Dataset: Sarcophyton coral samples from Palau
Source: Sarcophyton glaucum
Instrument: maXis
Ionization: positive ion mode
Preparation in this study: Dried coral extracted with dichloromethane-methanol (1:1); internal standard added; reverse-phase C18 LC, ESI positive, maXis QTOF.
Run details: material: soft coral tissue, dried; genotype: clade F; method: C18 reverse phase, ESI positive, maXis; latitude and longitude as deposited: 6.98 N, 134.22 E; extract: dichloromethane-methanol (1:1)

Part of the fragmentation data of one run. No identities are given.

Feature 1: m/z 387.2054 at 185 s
| m/z | Rel. Int. |
| ----- | ----- |
| 119.055 | 6 |
| 131.058 | 8 |
| 337.169 | 10 |
| 341.171 | 17 |
| 355.182 | 7 |
| 359.174 | 7 |
| 369.195 | 24 |
| 370.201 | 12 |
| 385.190 | 67 |
| 387.205 | 100 |

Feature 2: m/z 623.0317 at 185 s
| m/z | Rel. Int. |
| ----- | ----- |
| 331.943 | 12 |
| 393.963 | 19 |
| 413.970 | 11 |
| 415.965 | 12 |
| 455.981 | 18 |
| 475.987 | 18 |
| 477.985 | 33 |
| 540.004 | 85 |
| 558.016 | 28 |
| 623.032 | 100 |

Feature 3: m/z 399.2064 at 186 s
| m/z | Rel. Int. |
| ----- | ----- |
| 131.059 | 1 |
| 133.942 | 1 |
| 337.170 | 2 |
| 339.181 | 17 |
| 340.188 | 3 |
| 341.195 | 2 |
| 357.194 | 2 |
| 358.194 | 1 |
| 397.190 | 22 |
| 399.206 | 100 |

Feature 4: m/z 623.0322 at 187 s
| m/z | Rel. Int. |
| ----- | ----- |
| 393.963 | 21 |
| 413.970 | 12 |
| 415.965 | 12 |
| 455.982 | 16 |
| 475.989 | 18 |
| 477.985 | 29 |
| 540.003 | 85 |
| 541.006 | 11 |
| 558.014 | 29 |
| 623.032 | 100 |

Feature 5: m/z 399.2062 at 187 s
| m/z | Rel. Int. |
| ----- | ----- |
| 115.927 | 3 |
| 119.056 | 3 |
| 309.937 | 2 |
| 319.151 | 2 |
| 339.181 | 26 |
| 340.184 | 3 |
| 341.196 | 9 |
| 357.189 | 2 |
| 397.191 | 13 |
| 399.206 | 100 |

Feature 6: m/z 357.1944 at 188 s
| m/z | Rel. Int. |
| ----- | ----- |
| 119.056 | 17 |
| 133.073 | 16 |
| 157.075 | 19 |
| 159.093 | 18 |
| 195.094 | 21 |
| 299.149 | 19 |
| 339.183 | 32 |
| 355.178 | 65 |
| 355.215 | 28 |
| 357.193 | 100 |

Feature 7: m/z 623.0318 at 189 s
| m/z | Rel. Int. |
| ----- | ----- |
| 393.962 | 16 |
| 413.970 | 10 |
| 415.966 | 11 |
| 455.983 | 15 |
| 475.989 | 16 |
| 477.985 | 30 |
| 540.004 | 81 |
| 541.007 | 9 |
| 558.015 | 26 |
| 623.032 | 100 |

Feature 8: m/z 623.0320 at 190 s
| m/z | Rel. Int. |
| ----- | ----- |
| 331.943 | 9 |
| 393.962 | 18 |
| 413.970 | 12 |
| 415.966 | 13 |
| 455.982 | 18 |
| 475.989 | 17 |
| 477.985 | 31 |
| 540.004 | 86 |
| 558.015 | 26 |
| 623.032 | 100 |

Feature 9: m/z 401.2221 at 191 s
| m/z | Rel. Int. |
| ----- | ----- |
| 115.928 | 6 |
| 145.074 | 5 |
| 159.090 | 5 |
| 171.091 | 4 |
| 339.183 | 15 |
| 341.197 | 16 |
| 343.212 | 6 |
| 383.174 | 8 |
| 399.206 | 37 |
| 401.222 | 100 |

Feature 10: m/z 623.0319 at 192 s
| m/z | Rel. Int. |
| ----- | ----- |
| 331.943 | 9 |
| 393.962 | 17 |
| 413.970 | 11 |
| 415.965 | 12 |
| 455.982 | 14 |
| 475.990 | 16 |
| 477.985 | 30 |
| 540.004 | 78 |
| 558.015 | 22 |
| 623.031 | 100 |

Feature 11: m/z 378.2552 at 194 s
| m/z | Rel. Int. |
| ----- | ----- |
| 151.050 | 33 |
| 163.051 | 68 |
| 165.066 | 100 |
| 177.068 | 44 |
| 189.070 | 24 |
| 203.087 | 44 |
| 273.170 | 31 |
| 283.154 | 22 |
| 301.167 | 39 |
| 333.194 | 74 |

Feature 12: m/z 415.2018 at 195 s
| m/z | Rel. Int. |
| ----- | ----- |
| 337.167 | 31 |
| 353.163 | 20 |
| 355.177 | 89 |
| 356.180 | 8 |
| 371.172 | 43 |
| 372.178 | 23 |
| 373.185 | 12 |
| 397.191 | 20 |
| 413.187 | 27 |
| 415.202 | 100 |

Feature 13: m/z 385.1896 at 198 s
| m/z | Rel. Int. |
| ----- | ----- |
| 119.056 | 14 |
| 121.072 | 7 |
| 133.075 | 9 |
| 323.185 | 9 |
| 325.200 | 10 |
| 341.164 | 8 |
| 351.152 | 7 |
| 359.176 | 19 |
| 383.217 | 9 |
| 385.191 | 100 |

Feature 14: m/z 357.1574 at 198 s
| m/z | Rel. Int. |
| ----- | ----- |
| 145.072 | 4 |
| 169.077 | 3 |
| 171.092 | 3 |
| 195.096 | 4 |
| 197.111 | 3 |
| 257.137 | 4 |
| 297.133 | 100 |
| 298.136 | 15 |
| 355.179 | 3 |
| 357.157 | 80 |

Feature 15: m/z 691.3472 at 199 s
| m/z | Rel. Int. |
| ----- | ----- |
| 297.133 | 18 |
| 298.135 | 3 |
| 355.179 | 2 |
| 355.212 | 2 |
| 357.157 | 100 |
| 358.160 | 22 |
| 359.164 | 3 |

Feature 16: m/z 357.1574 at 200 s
| m/z | Rel. Int. |
| ----- | ----- |
| 143.058 | 4 |
| 145.075 | 4 |
| 169.076 | 5 |
| 197.112 | 4 |
| 257.137 | 5 |
| 297.133 | 100 |
| 298.136 | 13 |
| 355.177 | 9 |
| 355.212 | 5 |
| 357.157 | 89 |

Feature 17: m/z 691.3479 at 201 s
| m/z | Rel. Int. |
| ----- | ----- |
| 297.133 | 22 |
| 298.138 | 5 |
| 355.178 | 7 |
| 355.215 | 5 |
| 357.157 | 100 |
| 358.161 | 24 |
| 359.165 | 4 |
| 359.211 | 2 |

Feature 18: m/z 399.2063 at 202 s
| m/z | Rel. Int. |
| ----- | ----- |
| 109.072 | 5 |
| 115.928 | 6 |
| 183.096 | 4 |
| 337.169 | 6 |
| 339.183 | 29 |
| 340.191 | 5 |
| 341.198 | 16 |
| 357.157 | 7 |
| 397.194 | 6 |
| 399.207 | 100 |

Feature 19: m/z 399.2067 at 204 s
| m/z | Rel. Int. |
| ----- | ----- |
| 115.929 | 9 |
| 131.058 | 7 |
| 161.109 | 5 |
| 297.132 | 6 |
| 319.155 | 7 |
| 339.181 | 28 |
| 340.183 | 6 |
| 341.198 | 33 |
| 397.188 | 6 |
| 399.206 | 100 |

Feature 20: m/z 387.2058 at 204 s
| m/z | Rel. Int. |
| ----- | ----- |
| 157.076 | 3 |
| 223.047 | 2 |
| 341.191 | 4 |
| 357.192 | 5 |
| 359.184 | 3 |
| 367.178 | 7 |
| 385.190 | 100 |
| 387.205 | 42 |

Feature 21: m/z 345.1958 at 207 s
| m/z | Rel. Int. |
| ----- | ----- |
| 119.054 | 33 |
| 133.072 | 37 |
| 149.072 | 33 |
| 159.093 | 53 |
| 169.078 | 63 |
| 171.092 | 33 |
| 211.128 | 34 |
| 267.157 | 37 |
| 285.169 | 40 |
| 343.213 | 100 |

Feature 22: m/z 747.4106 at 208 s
| m/z | Rel. Int. |
| ----- | ----- |
| 357.194 | 18 |
| 371.174 | 13 |
| 373.191 | 15 |
| 385.191 | 100 |
| 386.192 | 25 |
| 387.206 | 13 |
| 399.208 | 13 |
| 413.186 | 39 |
| 414.192 | 7 |
| 415.204 | 9 |

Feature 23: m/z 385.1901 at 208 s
| m/z | Rel. Int. |
| ----- | ----- |
| 161.108 | 3 |
| 323.147 | 3 |
| 325.203 | 4 |
| 327.139 | 3 |
| 341.161 | 3 |
| 357.200 | 4 |
| 359.178 | 5 |
| 367.177 | 7 |
| 383.167 | 4 |
| 385.190 | 100 |

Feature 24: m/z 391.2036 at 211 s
| m/z | Rel. Int. |
| ----- | ----- |
| 105.038 | 16 |
| 131.056 | 11 |
| 133.075 | 11 |
| 145.073 | 14 |
| 147.089 | 13 |
| 149.068 | 12 |
| 267.158 | 12 |
| 389.183 | 25 |
| 389.220 | 100 |
| 391.203 | 13 |

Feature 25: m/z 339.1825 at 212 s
| m/z | Rel. Int. |
| ----- | ----- |
| 95.051 | 14 |
| 105.036 | 16 |
| 117.037 | 11 |
| 119.056 | 12 |
| 121.072 | 14 |
| 133.073 | 22 |
| 147.094 | 19 |
| 157.077 | 15 |
| 175.088 | 11 |
| 339.182 | 100 |

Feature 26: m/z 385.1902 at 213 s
| m/z | Rel. Int. |
| ----- | ----- |
| 147.090 | 2 |
| 197.078 | 2 |
| 325.200 | 1 |
| 341.198 | 4 |
| 343.215 | 3 |
| 357.192 | 6 |
| 358.196 | 2 |
| 367.177 | 10 |
| 383.172 | 9 |
| 385.190 | 100 |

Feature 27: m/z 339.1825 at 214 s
| m/z | Rel. Int. |
| ----- | ----- |
| 107.054 | 16 |
| 119.055 | 13 |
| 133.072 | 13 |
| 137.068 | 13 |
| 149.069 | 18 |
| 165.066 | 100 |
| 189.068 | 11 |
| 203.087 | 35 |
| 283.156 | 15 |
| 339.182 | 54 |

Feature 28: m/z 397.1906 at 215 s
| m/z | Rel. Int. |
| ----- | ----- |
| 319.154 | 4 |
| 337.166 | 16 |
| 338.138 | 6 |
| 338.170 | 2 |
| 339.145 | 23 |
| 339.181 | 3 |
| 340.148 | 4 |
| 355.177 | 2 |
| 379.177 | 5 |
| 397.190 | 100 |

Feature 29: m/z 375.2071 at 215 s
| m/z | Rel. Int. |
| ----- | ----- |
| 119.055 | 27 |
| 131.056 | 24 |
| 143.059 | 24 |
| 147.090 | 46 |
| 155.059 | 24 |
| 169.076 | 28 |
| 211.128 | 40 |
| 239.125 | 24 |
| 257.138 | 34 |
| 373.190 | 100 |

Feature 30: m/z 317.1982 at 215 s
| m/z | Rel. Int. |
| ----- | ----- |
| 105.038 | 82 |
| 107.054 | 90 |
| 119.055 | 100 |
| 131.056 | 84 |
| 143.059 | 79 |
| 145.075 | 92 |
| 147.089 | 84 |
| 157.076 | 80 |
| 159.091 | 76 |
| 189.106 | 84 |

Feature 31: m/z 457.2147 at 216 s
| m/z | Rel. Int. |
| ----- | ----- |
| 291.127 | 7 |
| 337.169 | 13 |
| 377.201 | 10 |
| 379.179 | 23 |
| 397.190 | 100 |
| 398.193 | 22 |
| 399.204 | 15 |
| 437.221 | 7 |
| 439.205 | 17 |
| 457.210 | 22 |

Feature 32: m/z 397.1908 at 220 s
| m/z | Rel. Int. |
| ----- | ----- |
| 133.072 | 5 |
| 159.091 | 4 |
| 169.078 | 4 |
| 319.155 | 18 |
| 320.160 | 5 |
| 337.166 | 31 |
| 338.166 | 7 |
| 339.181 | 12 |
| 379.178 | 17 |
| 397.190 | 100 |

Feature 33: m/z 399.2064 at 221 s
| m/z | Rel. Int. |
| ----- | ----- |
| 105.040 | 1 |
| 209.113 | 1 |
| 319.155 | 3 |
| 337.165 | 4 |
| 339.182 | 30 |
| 340.185 | 6 |
| 341.197 | 4 |
| 379.178 | 3 |
| 397.191 | 17 |
| 399.206 | 100 |

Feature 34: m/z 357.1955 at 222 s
| m/z | Rel. Int. |
| ----- | ----- |
| 143.059 | 52 |
| 145.074 | 60 |
| 155.060 | 65 |
| 157.075 | 58 |
| 169.076 | 49 |
| 195.095 | 47 |
| 197.112 | 100 |
| 355.179 | 57 |
| 355.212 | 48 |
| 357.192 | 85 |

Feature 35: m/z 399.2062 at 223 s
| m/z | Rel. Int. |
| ----- | ----- |
| 337.166 | 7 |
| 339.182 | 30 |
| 340.186 | 5 |
| 341.197 | 3 |
| 353.201 | 2 |
| 379.176 | 3 |
| 381.195 | 2 |
| 383.214 | 2 |
| 397.191 | 26 |
| 399.206 | 100 |

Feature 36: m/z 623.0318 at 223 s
| m/z | Rel. Int. |
| ----- | ----- |
| 331.942 | 9 |
| 393.963 | 17 |
| 413.971 | 10 |
| 415.966 | 10 |
| 455.982 | 14 |
| 475.990 | 14 |
| 477.985 | 28 |
| 540.004 | 75 |
| 558.014 | 24 |
| 623.032 | 100 |

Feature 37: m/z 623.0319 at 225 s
| m/z | Rel. Int. |
| ----- | ----- |
| 331.943 | 9 |
| 393.963 | 14 |
| 413.970 | 9 |
| 455.981 | 15 |
| 475.990 | 16 |
| 477.985 | 28 |
| 540.004 | 78 |
| 541.007 | 9 |
| 558.015 | 23 |
| 623.032 | 100 |

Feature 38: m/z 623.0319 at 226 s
| m/z | Rel. Int. |
| ----- | ----- |
| 393.962 | 21 |
| 413.969 | 12 |
| 415.965 | 15 |
| 455.982 | 16 |
| 475.989 | 18 |
| 477.985 | 33 |
| 540.003 | 88 |
| 541.006 | 11 |
| 558.015 | 30 |
| 623.031 | 100 |

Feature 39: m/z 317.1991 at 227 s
| m/z | Rel. Int. |
| ----- | ----- |
| 91.020 | 74 |
| 105.037 | 92 |
| 107.053 | 81 |
| 119.056 | 99 |
| 133.072 | 100 |
| 143.058 | 92 |
| 145.074 | 92 |
| 147.053 | 75 |
| 161.071 | 87 |
| 197.112 | 73 |

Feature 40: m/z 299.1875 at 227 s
| m/z | Rel. Int. |
| ----- | ----- |
| 105.038 | 78 |
| 107.054 | 77 |
| 119.056 | 89 |
| 145.073 | 100 |
| 155.061 | 86 |
| 157.076 | 89 |
| 169.077 | 71 |
| 183.094 | 83 |
| 195.095 | 92 |
| 209.112 | 78 |

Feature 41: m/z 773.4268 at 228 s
| m/z | Rel. Int. |
| ----- | ----- |
| 319.155 | 5 |
| 337.166 | 4 |
| 379.179 | 10 |
| 380.182 | 3 |
| 381.195 | 7 |
| 397.191 | 100 |
| 398.194 | 26 |
| 399.206 | 78 |
| 400.210 | 17 |
| 401.221 | 11 |

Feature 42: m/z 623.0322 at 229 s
| m/z | Rel. Int. |
| ----- | ----- |
| 393.962 | 18 |
| 413.969 | 10 |
| 415.965 | 11 |
| 455.982 | 14 |
| 475.990 | 18 |
| 477.985 | 30 |
| 540.004 | 80 |
| 541.006 | 10 |
| 558.015 | 24 |
| 623.031 | 100 |

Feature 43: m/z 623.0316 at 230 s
| m/z | Rel. Int. |
| ----- | ----- |
| 393.962 | 20 |
| 413.971 | 13 |
| 415.964 | 12 |
| 455.982 | 17 |
| 475.988 | 19 |
| 477.985 | 36 |
| 540.003 | 89 |
| 541.008 | 11 |
| 558.015 | 28 |
| 623.032 | 100 |

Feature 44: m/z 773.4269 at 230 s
| m/z | Rel. Int. |
| ----- | ----- |
| 379.180 | 2 |
| 381.196 | 5 |
| 397.190 | 17 |
| 398.193 | 5 |
| 399.206 | 100 |
| 400.210 | 22 |
| 401.218 | 5 |

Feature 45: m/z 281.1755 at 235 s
| m/z | Rel. Int. |
| ----- | ----- |
| 105.038 | 37 |
| 141.040 | 31 |
| 143.059 | 31 |
| 155.060 | 55 |
| 157.075 | 34 |
| 169.077 | 70 |
| 181.078 | 29 |
| 182.086 | 47 |
| 197.111 | 100 |
| 281.175 | 34 |

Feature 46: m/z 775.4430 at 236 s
| m/z | Rel. Int. |
| ----- | ----- |
| 339.182 | 3 |
| 381.195 | 3 |
| 397.191 | 10 |
| 398.194 | 2 |
| 399.207 | 100 |
| 400.210 | 26 |
| 401.219 | 10 |

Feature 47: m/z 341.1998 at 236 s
| m/z | Rel. Int. |
| ----- | ----- |
| 145.075 | 70 |
| 155.060 | 62 |
| 157.075 | 60 |
| 169.078 | 100 |
| 171.093 | 52 |
| 183.094 | 51 |
| 197.112 | 90 |
| 221.112 | 52 |
| 339.181 | 85 |
| 341.197 | 100 |

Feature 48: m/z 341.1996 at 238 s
| m/z | Rel. Int. |
| ----- | ----- |
| 130.056 | 15 |
| 143.058 | 17 |
| 145.074 | 14 |
| 155.058 | 13 |
| 169.078 | 26 |
| 171.093 | 13 |
| 183.095 | 16 |
| 197.111 | 18 |
| 339.182 | 100 |
| 341.197 | 64 |

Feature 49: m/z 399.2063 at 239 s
| m/z | Rel. Int. |
| ----- | ----- |
| 117.040 | 6 |
| 145.074 | 6 |
| 321.170 | 20 |
| 337.166 | 8 |
| 339.182 | 31 |
| 341.198 | 8 |
| 381.194 | 32 |
| 382.198 | 8 |
| 397.190 | 10 |
| 399.206 | 100 |

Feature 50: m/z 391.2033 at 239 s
| m/z | Rel. Int. |
| ----- | ----- |
| 131.057 | 19 |
| 133.073 | 20 |
| 145.075 | 21 |
| 157.076 | 19 |
| 169.076 | 24 |
| 181.079 | 21 |
| 195.095 | 18 |
| 209.112 | 33 |
| 297.171 | 18 |
| 389.223 | 100 |

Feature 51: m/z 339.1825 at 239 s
| m/z | Rel. Int. |
| ----- | ----- |
| 95.052 | 13 |
| 105.038 | 15 |
| 121.071 | 18 |
| 131.055 | 20 |
| 133.072 | 21 |
| 145.076 | 21 |
| 157.076 | 17 |
| 171.094 | 16 |
| 195.094 | 19 |
| 339.183 | 100 |

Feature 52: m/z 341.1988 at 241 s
| m/z | Rel. Int. |
| ----- | ----- |
| 93.037 | 18 |
| 121.072 | 17 |
| 145.075 | 21 |
| 149.071 | 23 |
| 169.076 | 26 |
| 183.094 | 24 |
| 197.109 | 28 |
| 223.129 | 18 |
| 339.180 | 100 |
| 341.198 | 87 |

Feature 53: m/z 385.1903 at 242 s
| m/z | Rel. Int. |
| ----- | ----- |
| 133.073 | 11 |
| 149.031 | 11 |
| 219.080 | 28 |
| 298.145 | 11 |
| 341.168 | 11 |
| 353.161 | 73 |
| 354.164 | 22 |
| 369.195 | 13 |
| 383.173 | 26 |
| 385.190 | 100 |

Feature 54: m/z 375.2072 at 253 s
| m/z | Rel. Int. |
| ----- | ----- |
| 121.071 | 100 |
| 131.057 | 74 |
| 133.072 | 73 |
| 143.059 | 76 |
| 157.076 | 84 |
| 159.091 | 76 |
| 161.070 | 72 |
| 169.077 | 74 |
| 297.171 | 92 |
| 373.190 | 96 |

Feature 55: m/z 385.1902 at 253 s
| m/z | Rel. Int. |
| ----- | ----- |
| 91.021 | 14 |
| 159.093 | 17 |
| 205.064 | 17 |
| 295.064 | 100 |
| 296.065 | 19 |
| 325.165 | 15 |
| 325.200 | 36 |
| 383.173 | 34 |
| 383.210 | 28 |
| 385.191 | 89 |

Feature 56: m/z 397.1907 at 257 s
| m/z | Rel. Int. |
| ----- | ----- |
| 165.031 | 20 |
| 197.112 | 18 |
| 323.185 | 21 |
| 337.166 | 100 |
| 338.171 | 32 |
| 339.179 | 64 |
| 340.184 | 14 |
| 341.197 | 34 |
| 383.210 | 46 |
| 397.191 | 94 |

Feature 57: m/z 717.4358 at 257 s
| m/z | Rel. Int. |
| ----- | ----- |
| 339.182 | 100 |
| 340.186 | 24 |
| 341.193 | 4 |
| 343.214 | 4 |
| 383.212 | 3 |
| 397.192 | 3 |
| 399.206 | 6 |
| 401.222 | 69 |
| 402.225 | 16 |
| 403.230 | 3 |

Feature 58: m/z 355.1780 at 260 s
| m/z | Rel. Int. |
| ----- | ----- |
| 131.057 | 4 |
| 143.060 | 4 |
| 145.075 | 5 |
| 157.075 | 6 |
| 159.094 | 5 |
| 169.077 | 5 |
| 195.095 | 4 |
| 197.113 | 4 |
| 353.159 | 5 |
| 355.177 | 100 |

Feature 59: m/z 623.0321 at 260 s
| m/z | Rel. Int. |
| ----- | ----- |
| 393.963 | 16 |
| 413.969 | 11 |
| 415.965 | 10 |
| 455.983 | 14 |
| 475.990 | 17 |
| 477.985 | 31 |
| 540.003 | 85 |
| 541.008 | 11 |
| 558.015 | 27 |
| 623.033 | 100 |

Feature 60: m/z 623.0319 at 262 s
| m/z | Rel. Int. |
| ----- | ----- |
| 393.963 | 19 |
| 413.970 | 13 |
| 415.965 | 11 |
| 455.983 | 17 |
| 475.989 | 16 |
| 477.985 | 36 |
| 540.004 | 87 |
| 541.005 | 11 |
| 558.014 | 29 |
| 623.032 | 100 |

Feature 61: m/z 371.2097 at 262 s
| m/z | Rel. Int. |
| ----- | ----- |
| 107.054 | 10 |
| 119.057 | 19 |
| 121.073 | 11 |
| 131.056 | 9 |
| 183.093 | 10 |
| 195.093 | 10 |
| 313.165 | 9 |
| 353.195 | 11 |
| 369.194 | 38 |
| 371.208 | 100 |

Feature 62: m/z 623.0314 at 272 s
| m/z | Rel. Int. |
| ----- | ----- |
| 393.963 | 16 |
| 413.970 | 10 |
| 415.965 | 12 |
| 455.983 | 15 |
| 475.988 | 15 |
| 477.984 | 33 |
| 540.004 | 82 |
| 541.005 | 9 |
| 558.015 | 27 |
| 623.031 | 100 |

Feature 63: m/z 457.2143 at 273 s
| m/z | Rel. Int. |
| ----- | ----- |
| 133.072 | 7 |
| 157.076 | 4 |
| 163.049 | 5 |
| 175.088 | 7 |
| 207.078 | 6 |
| 337.166 | 82 |
| 338.169 | 18 |
| 397.190 | 100 |
| 398.194 | 28 |
| 457.214 | 65 |

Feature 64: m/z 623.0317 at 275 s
| m/z | Rel. Int. |
| ----- | ----- |
| 393.962 | 18 |
| 413.969 | 9 |
| 415.966 | 9 |
| 455.981 | 16 |
| 475.989 | 17 |
| 477.984 | 29 |
| 540.004 | 83 |
| 541.008 | 11 |
| 558.015 | 25 |
| 623.032 | 100 |

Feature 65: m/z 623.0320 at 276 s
| m/z | Rel. Int. |
| ----- | ----- |
| 331.943 | 11 |
| 393.963 | 20 |
| 413.970 | 12 |
| 455.981 | 16 |
| 475.990 | 16 |
| 477.984 | 32 |
| 540.004 | 85 |
| 541.008 | 11 |
| 558.015 | 27 |
| 623.032 | 100 |

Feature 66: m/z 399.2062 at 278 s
| m/z | Rel. Int. |
| ----- | ----- |
| 98.942 | 3 |
| 105.038 | 3 |
| 145.074 | 5 |
| 157.076 | 3 |
| 339.182 | 50 |
| 340.187 | 9 |
| 355.148 | 3 |
| 373.160 | 4 |
| 391.172 | 4 |
| 399.206 | 100 |

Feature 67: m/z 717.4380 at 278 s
| m/z | Rel. Int. |
| ----- | ----- |
| 299.187 | 7 |
| 339.182 | 22 |
| 340.186 | 5 |
| 341.198 | 100 |
| 342.201 | 21 |
| 343.211 | 7 |
| 397.191 | 17 |
| 398.195 | 5 |
| 399.206 | 45 |
| 400.209 | 11 |

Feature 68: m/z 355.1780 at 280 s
| m/z | Rel. Int. |
| ----- | ----- |
| 131.056 | 5 |
| 165.067 | 31 |
| 166.070 | 16 |
| 167.072 | 6 |
| 171.094 | 6 |
| 188.055 | 6 |
| 197.062 | 5 |
| 203.086 | 10 |
| 204.071 | 9 |
| 355.179 | 100 |

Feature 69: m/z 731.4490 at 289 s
| m/z | Rel. Int. |
| ----- | ----- |
| 341.199 | 4 |
| 343.213 | 21 |
| 344.216 | 4 |
| 353.162 | 8 |
| 413.187 | 100 |
| 413.221 | 98 |
| 414.190 | 24 |
| 414.225 | 25 |
| 415.199 | 6 |
| 415.224 | 5 |

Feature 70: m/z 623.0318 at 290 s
| m/z | Rel. Int. |
| ----- | ----- |
| 393.962 | 18 |
| 413.970 | 11 |
| 415.967 | 11 |
| 455.982 | 14 |
| 475.990 | 18 |
| 477.985 | 31 |
| 540.003 | 85 |
| 541.006 | 10 |
| 558.015 | 26 |
| 623.032 | 100 |

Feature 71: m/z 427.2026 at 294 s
| m/z | Rel. Int. |
| ----- | ----- |
| 105.037 | 3 |
| 119.055 | 3 |
| 157.077 | 4 |
| 159.091 | 4 |
| 203.084 | 3 |
| 367.178 | 100 |
| 368.181 | 26 |
| 369.190 | 9 |
| 371.210 | 4 |
| 427.203 | 61 |

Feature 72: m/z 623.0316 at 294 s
| m/z | Rel. Int. |
| ----- | ----- |
| 331.943 | 10 |
| 393.962 | 17 |
| 413.970 | 11 |
| 415.965 | 10 |
| 455.983 | 15 |
| 475.990 | 15 |
| 477.984 | 29 |
| 540.004 | 74 |
| 558.015 | 25 |
| 623.032 | 100 |

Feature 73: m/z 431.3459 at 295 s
| m/z | Rel. Int. |
| ----- | ----- |
| 95.052 | 92 |
| 121.071 | 80 |
| 123.087 | 62 |
| 145.074 | 78 |
| 147.090 | 72 |
| 157.075 | 95 |
| 159.091 | 89 |
| 161.107 | 64 |
| 371.209 | 56 |
| 395.323 | 100 |

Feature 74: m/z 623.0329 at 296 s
| m/z | Rel. Int. |
| ----- | ----- |
| 331.943 | 12 |
| 393.963 | 21 |
| 413.970 | 13 |
| 415.967 | 12 |
| 455.982 | 16 |
| 475.990 | 19 |
| 477.985 | 34 |
| 540.003 | 91 |
| 558.015 | 30 |
| 623.031 | 100 |

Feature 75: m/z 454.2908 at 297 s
| m/z | Rel. Int. |
| ----- | ----- |
| 121.032 | 5 |
| 152.042 | 5 |
| 166.058 | 3 |
| 290.244 | 4 |
| 319.249 | 8 |
| 374.295 | 12 |
| 390.290 | 100 |
| 391.293 | 27 |
| 439.267 | 4 |
| 454.290 | 68 |

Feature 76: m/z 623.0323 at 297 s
| m/z | Rel. Int. |
| ----- | ----- |
| 331.943 | 9 |
| 393.962 | 15 |
| 413.970 | 11 |
| 415.966 | 11 |
| 455.981 | 15 |
| 475.990 | 17 |
| 477.984 | 29 |
| 540.004 | 78 |
| 558.013 | 27 |
| 623.032 | 100 |

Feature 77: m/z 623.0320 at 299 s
| m/z | Rel. Int. |
| ----- | ----- |
| 331.942 | 9 |
| 393.963 | 13 |
| 413.971 | 9 |
| 415.964 | 10 |
| 455.981 | 12 |
| 475.990 | 15 |
| 477.983 | 24 |
| 540.003 | 72 |
| 558.016 | 24 |
| 623.033 | 100 |

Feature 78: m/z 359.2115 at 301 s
| m/z | Rel. Int. |
| ----- | ----- |
| 119.055 | 34 |
| 121.071 | 32 |
| 131.057 | 28 |
| 143.057 | 29 |
| 145.074 | 48 |
| 155.059 | 40 |
| 171.094 | 27 |
| 197.111 | 100 |
| 357.193 | 37 |
| 359.209 | 37 |

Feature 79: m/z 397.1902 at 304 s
| m/z | Rel. Int. |
| ----- | ----- |
| 107.054 | 3 |
| 119.056 | 4 |
| 145.074 | 3 |
| 165.067 | 4 |
| 327.219 | 17 |
| 337.165 | 41 |
| 338.169 | 6 |
| 339.183 | 28 |
| 340.185 | 3 |
| 397.191 | 100 |

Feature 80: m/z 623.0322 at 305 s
| m/z | Rel. Int. |
| ----- | ----- |
| 393.963 | 14 |
| 413.970 | 10 |
| 415.965 | 10 |
| 455.981 | 14 |
| 475.989 | 15 |
| 477.985 | 31 |
| 540.003 | 82 |
| 541.006 | 9 |
| 558.015 | 25 |
| 623.032 | 100 |

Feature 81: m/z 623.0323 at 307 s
| m/z | Rel. Int. |
| ----- | ----- |
| 331.942 | 9 |
| 393.962 | 17 |
| 413.970 | 11 |
| 415.967 | 10 |
| 455.982 | 15 |
| 475.989 | 16 |
| 477.985 | 29 |
| 540.004 | 78 |
| 558.015 | 24 |
| 623.032 | 100 |

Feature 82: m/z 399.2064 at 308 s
| m/z | Rel. Int. |
| ----- | ----- |
| 115.055 | 4 |
| 133.073 | 1 |
| 159.090 | 1 |
| 337.163 | 2 |
| 338.168 | 1 |
| 339.182 | 14 |
| 340.185 | 4 |
| 341.196 | 2 |
| 397.189 | 5 |
| 399.207 | 100 |

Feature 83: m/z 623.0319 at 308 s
| m/z | Rel. Int. |
| ----- | ----- |
| 393.963 | 16 |
| 413.971 | 9 |
| 415.966 | 10 |
| 455.981 | 12 |
| 475.989 | 13 |
| 477.985 | 30 |
| 540.004 | 68 |
| 541.006 | 7 |
| 558.016 | 23 |
| 623.032 | 100 |

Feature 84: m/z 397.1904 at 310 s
| m/z | Rel. Int. |
| ----- | ----- |
| 115.055 | 2 |
| 157.078 | 1 |
| 159.092 | 2 |
| 293.174 | 2 |
| 337.166 | 23 |
| 338.171 | 4 |
| 339.180 | 5 |
| 340.185 | 1 |
| 355.179 | 2 |
| 397.190 | 100 |

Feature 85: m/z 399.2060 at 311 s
| m/z | Rel. Int. |
| ----- | ----- |
| 119.056 | 1 |
| 133.074 | 1 |
| 143.056 | 1 |
| 337.167 | 4 |
| 338.175 | 1 |
| 339.182 | 10 |
| 340.183 | 2 |
| 341.194 | 2 |
| 397.190 | 9 |
| 399.206 | 100 |

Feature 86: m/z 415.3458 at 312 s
| m/z | Rel. Int. |
| ----- | ----- |
| 70.026 | 19 |
| 115.056 | 100 |
| 116.039 | 48 |
| 133.071 | 15 |
| 141.037 | 9 |
| 157.077 | 9 |
| 355.211 | 9 |
| 379.322 | 14 |
| 380.307 | 12 |
| 398.315 | 11 |

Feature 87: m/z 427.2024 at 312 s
| m/z | Rel. Int. |
| ----- | ----- |
| 129.074 | 3 |
| 130.058 | 3 |
| 147.087 | 3 |
| 183.094 | 2 |
| 239.162 | 3 |
| 367.179 | 88 |
| 368.182 | 19 |
| 369.185 | 3 |
| 385.189 | 3 |
| 427.202 | 100 |

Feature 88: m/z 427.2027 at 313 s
| m/z | Rel. Int. |
| ----- | ----- |
| 84.045 | 4 |
| 116.040 | 5 |
| 129.073 | 18 |
| 130.058 | 5 |
| 147.087 | 4 |
| 367.179 | 100 |
| 368.183 | 21 |
| 369.189 | 6 |
| 385.189 | 4 |
| 427.203 | 96 |

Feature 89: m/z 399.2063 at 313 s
| m/z | Rel. Int. |
| ----- | ----- |
| 131.057 | 2 |
| 135.053 | 1 |
| 159.093 | 1 |
| 337.166 | 10 |
| 338.171 | 2 |
| 339.181 | 7 |
| 341.196 | 3 |
| 359.247 | 1 |
| 397.189 | 2 |
| 399.206 | 100 |

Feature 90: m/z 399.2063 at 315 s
| m/z | Rel. Int. |
| ----- | ----- |
| 107.053 | 2 |
| 117.039 | 2 |
| 119.055 | 2 |
| 135.053 | 3 |
| 163.050 | 2 |
| 337.166 | 19 |
| 338.169 | 4 |
| 339.182 | 3 |
| 397.191 | 4 |
| 399.206 | 100 |

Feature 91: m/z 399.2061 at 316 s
| m/z | Rel. Int. |
| ----- | ----- |
| 119.055 | 1 |
| 135.051 | 2 |
| 159.089 | 1 |
| 337.167 | 8 |
| 338.167 | 2 |
| 339.182 | 6 |
| 340.181 | 1 |
| 341.201 | 1 |
| 397.189 | 5 |
| 399.206 | 100 |

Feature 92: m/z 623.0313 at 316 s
| m/z | Rel. Int. |
| ----- | ----- |
| 393.962 | 16 |
| 413.969 | 10 |
| 415.966 | 10 |
| 455.982 | 14 |
| 475.989 | 19 |
| 477.984 | 30 |
| 540.004 | 77 |
| 541.007 | 10 |
| 558.015 | 24 |
| 623.032 | 100 |

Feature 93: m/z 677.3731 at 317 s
| m/z | Rel. Int. |
| ----- | ----- |
| 327.218 | 28 |
| 357.196 | 7 |
| 359.210 | 11 |
| 371.213 | 16 |
| 373.192 | 13 |
| 373.223 | 9 |
| 515.315 | 8 |
| 674.407 | 16 |
| 675.422 | 35 |
| 677.374 | 100 |

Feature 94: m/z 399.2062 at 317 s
| m/z | Rel. Int. |
| ----- | ----- |
| 105.039 | 1 |
| 145.074 | 1 |
| 159.090 | 2 |
| 296.284 | 1 |
| 337.165 | 3 |
| 339.180 | 10 |
| 340.186 | 2 |
| 341.198 | 2 |
| 397.190 | 3 |
| 399.206 | 100 |

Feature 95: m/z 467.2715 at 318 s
| m/z | Rel. Int. |
| ----- | ----- |
| 194.106 | 11 |
| 262.172 | 1 |
| 319.212 | 14 |
| 320.215 | 3 |
| 325.149 | 2 |
| 339.181 | 1 |
| 343.177 | 2 |
| 465.256 | 3 |
| 465.293 | 2 |
| 467.271 | 100 |

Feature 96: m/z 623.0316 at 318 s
| m/z | Rel. Int. |
| ----- | ----- |
| 393.963 | 15 |
| 413.969 | 11 |
| 415.966 | 13 |
| 455.983 | 16 |
| 475.988 | 17 |
| 477.985 | 31 |
| 540.004 | 90 |
| 541.005 | 10 |
| 558.016 | 26 |
| 623.032 | 100 |

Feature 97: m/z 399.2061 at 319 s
| m/z | Rel. Int. |
| ----- | ----- |
| 109.069 | 1 |
| 119.057 | 1 |
| 123.086 | 1 |
| 337.166 | 6 |
| 338.168 | 1 |
| 339.182 | 23 |
| 340.186 | 4 |
| 341.198 | 1 |
| 397.190 | 16 |
| 399.206 | 100 |

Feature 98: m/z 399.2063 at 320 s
| m/z | Rel. Int. |
| ----- | ----- |
| 159.092 | 1 |
| 337.165 | 2 |
| 339.182 | 25 |
| 340.186 | 5 |
| 341.189 | 1 |
| 397.191 | 4 |
| 399.206 | 100 |

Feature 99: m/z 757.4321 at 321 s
| m/z | Rel. Int. |
| ----- | ----- |
| 339.182 | 3 |
| 381.195 | 28 |
| 382.198 | 8 |
| 383.211 | 4 |
| 385.226 | 13 |
| 396.197 | 3 |
| 397.196 | 2 |
| 399.207 | 100 |
| 400.210 | 25 |
| 401.213 | 4 |

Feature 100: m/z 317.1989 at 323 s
| m/z | Rel. Int. |
| ----- | ----- |
| 105.037 | 94 |
| 107.054 | 72 |
| 119.056 | 83 |
| 131.057 | 78 |
| 133.073 | 98 |
| 143.058 | 87 |
| 145.074 | 100 |
| 147.090 | 78 |
| 157.075 | 74 |
| 159.091 | 80 |

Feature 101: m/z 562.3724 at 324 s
| m/z | Rel. Int. |
| ----- | ----- |
| 86.061 | 1 |
| 104.075 | 61 |
| 105.078 | 4 |
| 132.074 | 20 |
| 133.077 | 1 |
| 562.372 | 100 |

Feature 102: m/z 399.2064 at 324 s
| m/z | Rel. Int. |
| ----- | ----- |
| 107.053 | 2 |
| 131.056 | 2 |
| 133.074 | 2 |
| 159.093 | 2 |
| 337.168 | 3 |
| 339.181 | 27 |
| 340.187 | 4 |
| 355.147 | 2 |
| 397.185 | 3 |
| 399.206 | 100 |

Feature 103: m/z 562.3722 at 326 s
| m/z | Rel. Int. |
| ----- | ----- |
| 104.075 | 56 |
| 105.039 | 2 |
| 105.078 | 2 |
| 107.053 | 1 |
| 132.074 | 18 |
| 133.074 | 3 |
| 336.173 | 1 |
| 355.147 | 1 |
| 361.198 | 1 |
| 562.371 | 100 |

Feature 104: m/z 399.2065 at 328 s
| m/z | Rel. Int. |
| ----- | ----- |
| 121.071 | 3 |
| 133.072 | 5 |
| 145.074 | 3 |
| 147.090 | 4 |
| 157.074 | 4 |
| 159.093 | 6 |
| 185.111 | 3 |
| 339.182 | 17 |
| 379.327 | 7 |
| 399.206 | 100 |

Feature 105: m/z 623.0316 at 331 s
| m/z | Rel. Int. |
| ----- | ----- |
| 393.963 | 17 |
| 413.970 | 12 |
| 415.965 | 11 |
| 455.983 | 17 |
| 475.988 | 19 |
| 477.985 | 33 |
| 540.004 | 90 |
| 541.007 | 9 |
| 558.015 | 29 |
| 623.031 | 100 |

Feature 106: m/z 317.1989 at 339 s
| m/z | Rel. Int. |
| ----- | ----- |
| 105.038 | 73 |
| 119.056 | 73 |
| 131.057 | 74 |
| 145.074 | 92 |
| 147.090 | 70 |
| 157.076 | 97 |
| 159.092 | 71 |
| 161.071 | 77 |
| 175.088 | 70 |
| 317.199 | 100 |

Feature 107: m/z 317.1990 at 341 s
| m/z | Rel. Int. |
| ----- | ----- |
| 105.038 | 76 |
| 119.055 | 83 |
| 131.057 | 79 |
| 133.073 | 78 |
| 143.059 | 69 |
| 145.074 | 100 |
| 147.090 | 72 |
| 157.076 | 71 |
| 159.092 | 68 |
| 161.071 | 64 |

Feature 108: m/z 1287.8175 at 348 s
| m/z | Rel. Int. |
| ----- | ----- |
| 655.398 | 100 |
| 656.402 | 45 |
| 657.406 | 13 |
| 658.410 | 3 |

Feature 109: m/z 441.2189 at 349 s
| m/z | Rel. Int. |
| ----- | ----- |
| 135.088 | 3 |
| 321.171 | 14 |
| 322.173 | 2 |
| 381.195 | 100 |
| 382.198 | 27 |
| 383.201 | 3 |
| 441.219 | 3 |

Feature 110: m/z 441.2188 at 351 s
| m/z | Rel. Int. |
| ----- | ----- |
| 133.073 | 3 |
| 135.088 | 3 |
| 145.074 | 4 |
| 147.090 | 4 |
| 321.169 | 14 |
| 322.173 | 3 |
| 381.195 | 100 |
| 382.199 | 27 |
| 383.206 | 4 |
| 441.217 | 3 |

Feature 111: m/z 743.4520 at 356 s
| m/z | Rel. Int. |
| ----- | ----- |
| 323.187 | 19 |
| 324.190 | 4 |
| 381.195 | 5 |
| 383.211 | 100 |
| 384.214 | 25 |
| 385.218 | 4 |

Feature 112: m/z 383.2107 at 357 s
| m/z | Rel. Int. |
| ----- | ----- |
| 133.073 | 12 |
| 135.089 | 8 |
| 145.074 | 10 |
| 159.092 | 8 |
| 185.111 | 7 |
| 321.169 | 9 |
| 323.186 | 51 |
| 324.189 | 8 |
| 381.195 | 13 |
| 383.210 | 100 |

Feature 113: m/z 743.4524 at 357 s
| m/z | Rel. Int. |
| ----- | ----- |
| 184.051 | 3 |
| 321.170 | 4 |
| 323.187 | 14 |
| 324.191 | 3 |
| 381.194 | 19 |
| 382.198 | 7 |
| 383.211 | 100 |
| 384.214 | 26 |
| 385.220 | 4 |

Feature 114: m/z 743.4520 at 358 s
| m/z | Rel. Int. |
| ----- | ----- |
| 323.186 | 21 |
| 324.190 | 5 |
| 381.195 | 7 |
| 383.211 | 100 |
| 384.215 | 25 |
| 385.218 | 4 |

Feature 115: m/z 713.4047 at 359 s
| m/z | Rel. Int. |
| ----- | ----- |
| 337.168 | 2 |
| 339.182 | 10 |
| 340.186 | 2 |
| 355.215 | 2 |
| 397.191 | 100 |
| 398.195 | 25 |
| 399.199 | 4 |
| 713.404 | 72 |

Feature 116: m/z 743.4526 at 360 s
| m/z | Rel. Int. |
| ----- | ----- |
| 323.186 | 24 |
| 324.190 | 5 |
| 381.196 | 6 |
| 383.211 | 100 |
| 384.214 | 24 |
| 385.220 | 5 |

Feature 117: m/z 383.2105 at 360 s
| m/z | Rel. Int. |
| ----- | ----- |
| 105.038 | 10 |
| 107.054 | 12 |
| 119.056 | 11 |
| 133.072 | 9 |
| 145.075 | 8 |
| 159.091 | 8 |
| 323.186 | 75 |
| 324.191 | 13 |
| 381.197 | 9 |
| 383.211 | 100 |

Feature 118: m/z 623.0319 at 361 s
| m/z | Rel. Int. |
| ----- | ----- |
| 393.962 | 17 |
| 413.970 | 10 |
| 415.966 | 12 |
| 455.983 | 16 |
| 475.989 | 18 |
| 477.985 | 29 |
| 540.004 | 79 |
| 541.006 | 10 |
| 558.014 | 27 |
| 623.032 | 100 |
